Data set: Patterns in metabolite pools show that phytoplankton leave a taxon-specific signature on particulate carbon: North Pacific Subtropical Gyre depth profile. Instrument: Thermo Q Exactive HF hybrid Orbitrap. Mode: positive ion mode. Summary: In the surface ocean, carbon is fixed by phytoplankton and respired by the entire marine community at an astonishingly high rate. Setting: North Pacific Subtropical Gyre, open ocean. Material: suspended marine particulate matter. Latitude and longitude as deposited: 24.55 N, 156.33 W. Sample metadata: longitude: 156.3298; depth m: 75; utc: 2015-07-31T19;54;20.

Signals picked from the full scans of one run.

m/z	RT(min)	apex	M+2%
304.811	0.95	5.2e4	-
290.867	0.95	4.4e4	-
438.160	0.96	2.6e5	-
270.965	0.96	1.1e5	-
219.577	0.96	9.5e4	-
354.738	0.96	5.1e4	-
414.163	0.96	5.0e5	-
238.094	0.96	4.3e5	-
196.046	0.96	4.2e5	-
450.140	0.96	2.9e5	32
436.145	0.96	2.6e5	-
198.996	0.96	1.5e5	-
240.109	0.96	1.5e5	-
175.097	0.96	1.5e5	-
237.072	0.96	1.1e5	-
448.168	0.96	1.1e5	-
212.023	0.96	1.0e5	-
214.057	0.96	1.0e5	-
177.014	0.96	1.0e5	-
218.569	0.96	7.9e4	-
201.025	0.96	7.5e4	-
256.954	0.96	7.3e4	-
161.019	0.96	7.1e4	-
494.089	0.96	6.4e4	-
317.182	0.96	6.0e4	-
120.066	0.96	5.5e4	-
226.891	0.96	4.4e4	-
370.741	0.96	4.4e4	-
249.946	0.96	4.1e4	-
184.030	0.97	3.0e5	-
228.080	0.97	1.0e5	-
239.083	0.97	5.0e4	-
145.035	0.97	4.7e4	-
192.882	0.97	4.2e4	-
258.982	0.97	3.7e4	-
192.062	0.97	4.1e5	-
236.150	0.97	1.7e5	-
180.575	0.97	8.4e4	-
201.066	0.97	7.8e4	-
182.964	0.97	6.8e4	-
126.042	0.97	5.4e4	-
272.962	0.97	5.3e4	-
94.547	0.97	5.1e4	-
164.137	0.97	3.8e4	-
119.050	0.98	4.3e5	-
147.044	0.98	4.3e5	-
91.055	0.98	2.6e5	-
226.045	0.98	2.3e5	-
160.982	0.98	1.4e5	-
198.063	0.98	1.3e5	-
177.051	0.98	1.1e5	-
203.089	0.98	8.7e4	-
121.065	0.98	8.1e4	-
272.038	0.98	7.6e4	-
137.060	0.98	5.6e4	-
248.807	0.98	5.0e4	-
198.076	0.98	4.9e4	-
277.099	0.98	4.4e4	-
107.050	0.98	4.4e4	-
169.067	0.98	3.6e4	-
163.012	0.98	3.3e4	-
94.046	0.98	5.0e5	-
250.056	0.98	1.5e5	-
95.044	0.98	1.1e5	-
284.004	0.98	6.9e4	-
291.083	0.98	6.5e4	-
266.034	0.98	5.6e4	-
264.047	0.98	4.1e4	-
180.574	0.99	8.2e4	-
288.851	0.99	4.9e4	-
273.856	0.99	4.1e4	-
233.872	0.99	3.9e4	-
156.139	0.99	1.1e5	-
202.034	0.99	8.9e4	-
166.073	0.99	8.2e4	-
173.916	0.99	7.4e4	-
186.149	0.99	4.1e4	-
255.011	0.99	3.6e4	-
284.850	0.99	3.5e4	-
194.140	1.00	1.0e5	-
157.046	1.00	5.5e4	-
196.134	1.00	3.5e4	-
175.119	1.01	7.7e4	-
161.598	1.01	7.1e4	-
215.897	1.01	6.4e4	-
198.149	1.01	3.5e4	-
163.076	1.01	3.5e4	-
124.076	1.01	3.2e4	-
338.183	1.01	7.9e4	-
308.763	1.01	5.0e4	-
202.997	1.02	1.9e5	-
203.139	1.02	1.6e5	-
94.546	1.02	7.5e4	-
296.779	1.02	4.6e4	-
305.121	1.02	3.8e4	-
357.166	1.02	3.5e4	-
448.351	1.02	3.4e4	-
93.045	1.02	1.6e5	-
408.703	1.02	4.8e4	-
251.139	1.02	3.9e4	-
152.995	1.02	3.3e4	-
175.079	1.03	2.2e5	-
158.118	1.03	1.0e5	-
285.145	1.03	4.8e4	-
100.113	1.03	1.9e5	-
222.116	1.03	9.7e4	-
174.124	1.03	5.2e4	-
390.188	1.03	3.5e4	-
160.108	1.04	4.5e5	-
150.078	1.04	5.1e4	-
188.103	1.04	3.2e4	-
261.145	1.05	4.3e5	-
269.088	1.05	2.2e5	-
273.089	1.05	2.1e5	-
269.102	1.05	1.6e5	-
283.127	1.05	6.7e4	-
254.160	1.05	6.1e4	-
270.120	1.05	5.5e4	-
349.029	1.05	4.9e4	-
174.998	1.05	4.0e4	-
283.263	1.05	3.8e4	-
290.086	1.05	1.6e5	-
187.144	1.05	1.5e5	-
336.079	1.05	7.7e4	-
260.197	1.05	7.6e4	-
125.045	1.05	6.3e4	-
209.102	1.05	5.5e4	-
153.041	1.06	4.7e5	-
118.069	1.06	4.7e4	-
218.975	1.06	4.7e4	-
178.059	1.06	4.4e4	-
127.112	1.06	4.0e4	-
142.939	1.06	3.1e5	-
200.963	1.06	9.9e4	-
133.983	1.06	9.6e4	-
109.551	1.06	8.0e4	-
222.652	1.06	6.7e4	-
129.988	1.06	6.0e4	-
170.047	1.06	5.9e4	-
211.003	1.06	5.3e4	-
190.848	1.06	5.1e4	-
165.051	1.06	5.0e4	-
139.035	1.06	4.9e4	-
156.984	1.06	4.8e4	-
142.010	1.06	4.3e4	-
144.004	1.06	4.2e4	-
144.982	1.06	3.7e4	-
99.075	1.06	3.6e4	-
201.073	1.07	3.3e5	-
129.563	1.07	2.9e5	-
256.116	1.07	2.5e5	-
238.165	1.07	2.5e5	-
212.150	1.07	2.5e5	-
126.044	1.07	2.1e5	-
137.552	1.07	2.0e5	-
90.526	1.07	2.0e5	-
201.131	1.07	2.0e5	-
263.098	1.07	1.8e5	-
261.095	1.07	1.8e5	-
107.071	1.07	1.2e5	-
111.040	1.07	1.2e5	-
284.171	1.07	1.1e5	-
279.075	1.07	1.1e5	-
180.575	1.07	9.9e4	-
208.040	1.07	9.3e4	-
183.034	1.07	9.2e4	-
288.105	1.07	8.9e4	-
154.036	1.07	8.8e4	-
180.062	1.07	8.7e4	-
244.024	1.07	7.6e4	-
185.024	1.07	7.3e4	-
301.140	1.07	7.2e4	-
194.060	1.07	6.9e4	-
339.069	1.07	6.3e4	-
193.063	1.07	6.1e4	-
156.014	1.07	6.0e4	-
221.008	1.07	6.0e4	-
663.444	1.07	5.6e4	-
177.946	1.07	5.1e4	-
246.145	1.07	5.0e4	-
175.913	1.07	4.7e4	-
171.006	1.07	4.1e4	-
183.037	1.07	3.9e4	-
177.112	1.07	3.9e5	-
168.052	1.07	2.9e5	-
159.028	1.07	2.9e5	-
151.097	1.07	2.5e5	-
118.055	1.07	1.6e5	-
187.094	1.07	1.5e5	-
216.281	1.07	1.4e5	-
217.933	1.07	1.4e5	-
184.047	1.07	9.2e4	-
236.149	1.07	8.6e4	-
181.010	1.07	5.6e4	-
161.096	1.07	5.4e4	-
159.560	1.07	5.3e4	-
145.001	1.07	5.2e4	-
196.047	1.07	4.2e4	-
125.060	1.07	3.7e4	-
130.159	1.08	1.9e5	-
272.170	1.08	7.5e4	-
139.076	1.08	7.3e4	-
171.044	1.08	6.7e4	-
122.548	1.08	5.1e4	-
139.112	1.08	4.7e4	-
186.028	1.08	4.3e4	-
290.171	1.08	4.2e4	-
194.041	1.08	8.7e4	-
175.097	1.08	6.4e4	-
236.052	1.08	6.4e4	-
185.041	1.08	5.4e4	-
192.846	1.08	5.0e4	-
219.054	1.08	4.9e4	-
185.154	1.08	4.5e4	-
186.956	1.08	4.5e4	-
134.967	1.08	4.4e4	-
270.869	1.08	4.0e4	-
127.050	1.09	4.8e5	-
131.064	1.09	8.1e4	-
354.089	1.09	5.3e4	-
277.126	1.09	1.5e5	-
203.076	1.09	1.0e5	-
120.066	1.09	7.8e4	-
253.118	1.09	5.7e4	-
185.100	1.10	3.2e5	-
306.081	1.10	3.0e5	-
294.182	1.10	1.1e5	-
246.207	1.10	8.6e4	-
102.536	1.10	6.8e4	-
348.747	1.10	4.2e4	-
200.859	1.10	3.7e4	-
186.039	1.10	2.9e5	-
165.065	1.10	2.2e5	-
181.128	1.10	7.9e4	-
208.021	1.10	6.8e4	-
166.073	1.10	6.5e4	-
225.087	1.10	5.1e4	-
198.062	1.10	5.0e4	-
123.056	1.11	1.5e5	-
125.082	1.11	3.7e4	-
118.972	1.11	3.7e4	-
127.125	1.12	1.2e5	-
173.130	1.12	9.0e4	-
144.048	1.12	7.2e4	-
275.110	1.12	4.6e4	-
224.128	1.13	1.9e5	-
233.150	1.13	5.7e4	-
297.933	1.13	3.2e4	-
290.867	1.13	3.2e4	-
210.051	1.13	1.1e5	-
149.060	1.13	9.5e4	-
131.049	1.13	7.8e4	-
182.081	1.13	5.9e4	-
234.061	1.13	5.7e4	-
219.134	1.13	5.2e4	-
107.050	1.14	6.2e4	-
218.175	1.14	6.0e4	-
230.060	1.14	4.5e4	-
290.171	1.14	3.6e4	-
93.071	1.14	3.6e4	-
206.139	1.14	8.3e4	-
228.121	1.14	3.5e4	-
105.070	1.14	3.2e4	-
154.014	1.15	3.7e4	-
247.116	1.16	1.6e5	-
129.054	1.16	3.3e4	-
162.078	1.16	2.1e5	-
123.056	1.16	1.8e5	-
210.062	1.16	7.7e4	-
189.124	1.16	3.2e4	-
285.145	1.17	7.7e4	-
200.165	1.17	7.2e4	-
166.062	1.17	6.3e4	-
188.165	1.17	4.9e4	-
367.151	1.17	4.5e4	-
130.024	1.17	3.4e4	-
410.700	1.17	3.2e4	-
269.114	1.18	5.3e4	-
129.091	1.18	4.0e4	-
156.014	1.18	3.6e4	-
305.121	1.19	3.5e4	-
94.547	1.19	3.5e4	-
187.094	1.20	3.3e5	-
180.052	1.20	1.4e5	-
181.060	1.20	8.9e4	-
239.103	1.20	6.5e4	-
204.050	1.20	6.1e4	-
294.145	1.20	5.4e4	-
214.115	1.20	5.1e4	-
322.188	1.21	1.5e5	-
198.063	1.21	1.4e5	-
214.058	1.21	5.5e4	-
201.147	1.21	4.5e4	-
119.061	1.21	6.1e4	-
123.056	1.22	1.6e5	-
181.097	1.22	5.4e4	-
194.123	1.22	4.2e4	-
137.046	1.22	4.2e5	-
157.084	1.22	3.4e5	-
275.075	1.22	1.2e5	-
259.202	1.22	4.8e4	-
135.102	1.22	3.8e4	-
96.922	1.22	3.7e4	-
214.064	1.23	5.7e4	-
213.283	1.23	4.7e4	-
233.150	1.23	4.0e4	-
248.807	1.23	3.2e4	-
169.564	1.23	6.1e4	-
164.137	1.23	4.0e4	-
201.074	1.24	1.2e5	-
214.901	1.24	4.5e4	-
346.889	1.24	3.5e4	-
259.148	1.24	3.4e4	-
159.560	1.25	5.2e4	-
169.067	1.25	5.1e4	-
359.229	1.25	4.8e4	-
283.263	1.25	4.7e4	-
223.058	1.25	3.9e4	-
296.606	1.25	2.6e5	-
214.115	1.25	6.2e4	-
216.096	1.26	1.8e5	-
216.094	1.26	1.1e5	-
118.069	1.26	5.1e4	-
152.042	1.26	4.1e4	-
268.176	1.26	6.7e4	-
201.147	1.26	6.4e4	-
253.119	1.26	5.7e4	-
223.118	1.26	4.6e4	-
238.068	1.26	3.7e4	-
271.227	1.26	3.3e4	-
99.532	1.28	3.6e4	-
310.140	1.28	3.5e4	-
120.056	1.28	3.1e4	-
331.073	1.29	3.3e4	-
275.110	1.29	2.6e5	-
283.129	1.29	3.6e4	-
229.092	1.30	3.5e4	-
174.149	1.30	3.5e4	-
123.056	1.30	1.7e5	-
161.117	1.30	5.0e4	-
284.207	1.31	4.8e5	-
183.099	1.31	2.1e5	-
143.107	1.31	1.8e5	-
277.105	1.31	9.4e4	-
125.096	1.31	9.0e4	-
256.176	1.31	7.7e4	-
298.186	1.31	4.1e4	-
122.037	1.31	1.4e5	-
214.115	1.31	5.4e4	-
238.130	1.31	3.2e4	-
268.104	1.32	1.9e5	-
290.086	1.32	1.4e5	-
124.034	1.32	5.6e4	-
201.110	1.33	1.7e5	-
123.056	1.33	1.4e5	-
305.121	1.33	1.5e5	-
231.121	1.33	1.3e5	-
311.124	1.33	7.4e4	-
214.064	1.33	6.6e4	-
223.108	1.33	6.4e4	-
287.110	1.33	5.8e4	-
264.048	1.33	5.3e4	-
277.099	1.33	5.1e4	-
170.047	1.33	3.9e4	-
246.054	1.33	3.9e4	-
167.093	1.33	3.6e4	-
213.078	1.33	3.3e4	-
148.087	1.33	3.3e4	-
263.051	1.33	3.3e4	-
201.147	1.34	7.5e4	-
123.056	1.35	1.6e5	-
232.155	1.35	8.9e4	-
321.152	1.35	5.4e4	-
315.047	1.35	4.7e4	-
129.055	1.35	4.1e4	-
193.013	1.35	1.1e5	-
99.081	1.35	5.4e4	-
204.160	1.36	5.0e4	-
238.130	1.36	3.5e4	-
127.051	1.37	3.4e5	-
265.080	1.37	6.6e4	-
174.064	1.37	5.5e4	-
311.073	1.37	5.3e4	-
288.142	1.38	3.0e5	-
266.160	1.38	1.7e5	-
208.134	1.38	9.9e4	-
178.073	1.38	6.4e4	-
237.124	1.38	5.7e4	-
279.084	1.38	4.7e4	-
199.094	1.38	4.4e4	-
861.071	1.38	3.9e4	-
289.126	1.38	1.4e5	-
213.283	1.38	4.3e4	-
96.069	1.38	3.3e4	-
123.056	1.39	1.5e5	-
214.064	1.40	5.3e4	-
237.087	1.40	3.7e4	-
155.994	1.40	3.6e4	-
152.042	1.41	3.4e4	-
115.123	1.41	3.2e4	-
